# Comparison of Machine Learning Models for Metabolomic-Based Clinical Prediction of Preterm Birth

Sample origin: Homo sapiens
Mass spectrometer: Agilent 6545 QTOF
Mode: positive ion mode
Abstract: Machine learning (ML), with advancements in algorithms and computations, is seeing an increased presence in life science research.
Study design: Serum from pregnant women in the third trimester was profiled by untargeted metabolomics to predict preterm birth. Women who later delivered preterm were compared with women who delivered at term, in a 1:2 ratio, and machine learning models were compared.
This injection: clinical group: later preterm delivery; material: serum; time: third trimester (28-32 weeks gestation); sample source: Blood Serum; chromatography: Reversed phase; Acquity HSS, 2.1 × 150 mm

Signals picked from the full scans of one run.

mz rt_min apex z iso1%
449.213 8.91 1.0e3 - -
267.156 8.91 4.6e2 - -
305.171 8.91 6.9e2 - -
379.172 8.91 5.9e2 - -
294.206 8.91 4.4e2 - -
359.218 8.92 2.0e3 1 23
335.182 8.92 9.7e2 - -
251.197 8.92 7.6e2 - -
296.161 8.92 5.5e2 - -
257.113 8.92 6.0e2 - -
351.177 8.92 5.3e2 - -
317.171 8.92 4.8e2 - -
347.145 8.92 4.7e2 - -
607.401 8.93 2.1e3 - -
369.127 8.93 1.2e3 - -
289.137 8.93 9.5e2 - -
353.094 8.93 7.0e2 - -
477.161 8.93 6.4e2 - -
341.157 8.93 6.3e2 - -
247.130 8.93 5.9e2 - -
501.176 8.93 5.8e2 - -
299.081 8.94 2.4e3 1 15
297.110 8.94 1.7e3 1 22
203.102 8.94 1.4e3 - -
244.129 8.94 1.4e3 - -
396.241 8.94 7.8e2 - -
220.935 8.94 7.6e2 - -
265.072 8.94 6.9e2 - -
285.147 8.94 6.7e2 - -
355.214 8.94 6.5e2 - -
294.938 8.94 5.9e2 - -
569.328 8.94 4.7e2 - -
353.132 8.94 3.2e3 1 16
90.976 8.94 2.8e3 - -
107.966 8.94 2.2e3 - -
238.111 8.94 2.1e3 - -
197.084 8.94 2.0e3 - -
271.087 8.94 1.9e3 - -
243.941 8.94 1.1e3 - -
288.921 8.94 9.9e2 - -
243.090 8.94 9.7e2 - -
333.058 8.94 9.3e2 - -
256.083 8.94 6.0e2 - -
279.138 8.94 5.2e2 - -
259.127 8.94 5.0e2 - -
287.160 8.94 4.9e2 - -
401.046 8.94 4.9e2 - -
254.083 8.94 4.7e2 - -
84.959 8.95 1.9e3 - -
327.192 8.95 1.2e3 - -
284.116 8.95 9.8e2 - -
421.119 8.95 8.5e2 - -
273.144 8.95 5.9e2 - -
273.082 8.95 4.6e2 - -
278.209 8.95 1.8e3 - -
357.203 8.95 1.5e3 - -
380.255 8.95 1.1e3 1 23
365.192 8.95 4.8e2 - -
309.146 8.95 4.4e2 - -
341.132 8.96 7.0e2 - -
447.195 8.96 5.8e2 - -
303.119 8.96 5.2e2 - -
343.187 8.96 5.0e2 - -
497.271 8.96 2.1e3 1 22
319.151 8.96 1.4e3 - -
608.404 8.96 6.8e2 - -
293.172 8.96 4.6e2 - -
144.585 8.97 6.5e2 - -
235.166 8.97 2.3e3 1 13
249.182 8.97 8.4e2 - -
135.117 8.97 6.5e2 - -
153.591 8.97 6.1e2 - -
505.179 8.97 5.4e2 - -
153.127 8.97 5.2e2 - -
191.179 8.98 1.9e3 1 17
520.320 8.98 7.5e2 - -
119.086 8.99 1.5e3 - -
274.180 8.99 7.6e2 - -
261.145 8.99 7.3e2 - -
183.080 8.99 5.3e2 - -
91.055 8.99 4.5e2 - -
247.595 8.99 6.5e2 - -
542.332 8.99 5.2e2 - -
227.083 9.00 2.1e3 2 20
846.440 9.00 5.5e2 - -
281.138 9.00 5.5e2 - -
458.252 9.00 4.6e2 - -
135.081 9.00 7.1e2 - -
363.177 9.00 5.7e2 - -
498.809 9.00 4.8e2 - -
563.375 9.01 2.6e3 - -
285.203 9.01 8.8e2 - -
295.188 9.01 5.2e2 - -
490.289 9.02 2.2e3 1 22
253.631 9.02 2.1e3 2 25
323.159 9.02 4.8e2 - -
498.307 9.03 9.8e2 - -
379.171 9.03 8.6e2 - -
564.378 9.03 6.6e2 - -
520.822 9.03 4.4e2 - -
393.221 9.04 2.6e3 - -
204.091 9.04 7.3e2 - -
310.234 9.04 6.1e2 - -
224.604 9.05 1.5e3 - -
287.161 9.05 5.1e2 - -
239.161 9.06 1.4e3 - -
600.375 9.06 4.6e2 - -
176.143 9.06 2.9e3 1 10
359.218 9.06 1.5e3 1 24
224.143 9.07 7.4e2 - -
212.200 9.07 4.7e2 - -
247.166 9.07 1.1e3 - -
476.294 9.08 1.4e3 2 48
122.096 9.08 1.1e3 - -
121.088 9.09 7.1e2 - -
220.167 9.09 6.9e2 - -
198.185 9.10 1.1e3 - -
265.572 9.10 5.4e2 - -
241.119 9.10 6.3e2 - -
219.136 9.10 5.3e2 - -
473.145 9.11 1.4e3 - -
335.181 9.11 8.9e2 - -
196.591 9.11 4.4e2 - -
269.172 9.11 4.5e2 - -
274.180 9.12 2.5e3 1 17
307.224 9.12 7.8e2 - -
454.282 9.12 1.7e3 2 61
451.163 9.12 1.0e3 - -
197.594 9.12 8.6e2 - -
323.155 9.12 6.4e2 - -
292.191 9.13 4.7e2 - -
303.192 9.16 1.6e3 1 22
494.323 9.16 1.1e3 1 29
423.234 9.16 5.3e2 - -
266.639 9.16 4.5e2 - -
518.322 9.17 1.9e3 - -
278.639 9.17 7.2e2 - -
540.304 9.17 6.1e2 - -
432.268 9.18 2.3e3 2 37
259.166 9.18 7.4e2 - -
425.214 9.18 5.4e2 - -
255.157 9.18 5.3e2 - -
429.790 9.18 5.2e2 - -
327.213 9.18 4.5e2 - -
495.189 9.20 9.4e2 - -
153.572 9.21 5.5e2 - -
475.323 9.21 3.1e3 - -
542.323 9.21 1.7e3 1 26
365.171 9.21 1.5e3 - -
324.141 9.21 1.2e3 - -
615.380 9.21 5.0e2 - -
564.304 9.21 4.8e2 - -
235.166 9.22 2.5e3 - -
242.117 9.22 1.1e3 2 37
410.757 9.22 9.2e2 - -
191.179 9.22 9.2e2 - -
290.638 9.22 6.4e2 - -
332.279 9.22 6.1e2 - -
135.117 9.22 4.5e2 - -
445.278 9.22 1.1e3 - -
249.146 9.22 8.3e2 - -
476.325 9.23 6.9e2 - -
319.187 9.23 6.3e2 - -
253.216 9.23 4.5e2 - -
410.255 9.23 2.2e3 1 11
797.521 9.23 6.6e2 - -
356.278 9.24 1.1e3 - -
445.198 9.24 6.0e2 - -
145.122 9.25 5.7e2 - -
511.286 9.25 5.1e2 - -
593.367 9.26 6.9e2 - -
289.237 9.26 5.3e2 - -
407.777 9.26 4.9e2 - -
397.254 9.26 1.3e3 - -
439.229 9.27 1.3e3 1 24
195.101 9.27 6.1e2 - -
186.185 9.28 2.7e3 1 15
208.167 9.28 5.1e2 - -
388.242 9.28 1.7e3 2 46
227.200 9.28 9.7e2 - -
265.178 9.28 5.7e2 - -
317.169 9.28 5.3e2 - -
310.201 9.29 1.3e3 - -
305.208 9.29 9.1e2 - -
148.580 9.29 5.1e2 - -
381.260 9.30 3.0e3 1 18
325.198 9.30 1.8e3 - -
279.098 9.30 1.7e3 - -
379.171 9.30 9.2e2 - -
239.162 9.30 5.7e2 - -
753.495 9.31 1.3e3 - -
571.354 9.31 9.7e2 2 51
111.117 9.31 6.4e2 - -
295.189 9.31 6.1e2 - -
199.169 9.32 6.4e2 - -
366.229 9.34 6.9e2 - -
431.297 9.34 2.3e3 - -
383.165 9.34 4.9e2 - -
516.305 9.35 3.1e3 1 24
709.469 9.35 2.2e3 - -
